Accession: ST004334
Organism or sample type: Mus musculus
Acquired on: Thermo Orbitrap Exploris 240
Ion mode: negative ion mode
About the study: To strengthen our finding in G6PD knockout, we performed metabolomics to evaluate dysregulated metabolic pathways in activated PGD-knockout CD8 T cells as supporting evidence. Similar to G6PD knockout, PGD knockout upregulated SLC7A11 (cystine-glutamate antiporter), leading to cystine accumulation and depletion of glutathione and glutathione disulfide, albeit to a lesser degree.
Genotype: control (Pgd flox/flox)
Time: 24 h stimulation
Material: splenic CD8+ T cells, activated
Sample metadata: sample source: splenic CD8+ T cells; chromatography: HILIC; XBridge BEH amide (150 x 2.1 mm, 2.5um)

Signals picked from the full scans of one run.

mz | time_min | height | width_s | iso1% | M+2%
163.061 | 11.21 | 7.6e4 | 21 | - | -
301.052 | 11.21 | 4.4e4 | 45 | - | -
362.137 | 11.21 | 3.4e4 | 20 | - | -
201.038 | 11.23 | 2.7e5 | 38 | - | -
181.074 | 11.23 | 2.4e5 | 5 | - | -
83.014 | 11.23 | 1.8e5 | 10 | - | -
323.074 | 11.23 | 1.5e5 | 17 | 16 | 14
142.020 | 11.23 | 7.2e4 | 101 | - | -
215.027 | 11.23 | 6.3e4 | 33 | - | -
181.078 | 11.23 | 6.2e4 | 9 | - | -
215.042 | 11.23 | 3.5e4 | 8 | - | -
241.093 | 11.25 | 1.8e5 | 18 | 11 | -
156.991 | 11.25 | 1.2e5 | 44 | - | -
134.866 | 11.25 | 5.6e4 | 21 | - | -
119.032 | 11.25 | 5.4e4 | 6 | - | -
223.798 | 11.25 | 5.4e4 | 64 | - | -
161.041 | 11.25 | 5.2e4 | 27 | - | -
203.086 | 11.25 | 3.7e4 | 19 | - | -
310.151 | 11.25 | 3.6e4 | 26 | - | -
361.133 | 11.27 | 2.8e5 | 21 | - | -
72.993 | 11.27 | 1.5e5 | 26 | - | -
360.128 | 11.27 | 1.1e5 | 28 | - | -
179.070 | 11.27 | 8.3e4 | 16 | - | -
239.069 | 11.27 | 8.2e4 | 13 | - | -
113.027 | 11.27 | 7.1e4 | 11 | - | -
161.049 | 11.27 | 6.1e4 | 16 | - | -
179.035 | 11.27 | 4.9e4 | 16 | - | -
114.936 | 11.27 | 4.8e4 | 18 | - | -
267.091 | 11.27 | 3.8e4 | 103 | - | -
89.029 | 11.27 | 3.5e4 | 28 | - | -
179.075 | 11.27 | 3.5e4 | 24 | - | -
372.095 | 11.27 | 3.5e4 | 30 | - | -
309.102 | 11.27 | 3.4e4 | 38 | - | -
179.046 | 11.29 | 1.0e5 | 18 | - | -
359.130 | 11.29 | 6.8e4 | 23 | - | -
115.029 | 11.29 | 6.5e4 | 22 | - | -
398.040 | 11.29 | 4.6e4 | 9 | - | -
244.067 | 11.29 | 3.8e4 | 23 | - | -
179.051 | 11.31 | 7.1e5 | 19 | 6 | -
179.049 | 11.31 | 2.6e5 | 18 | 18 | -
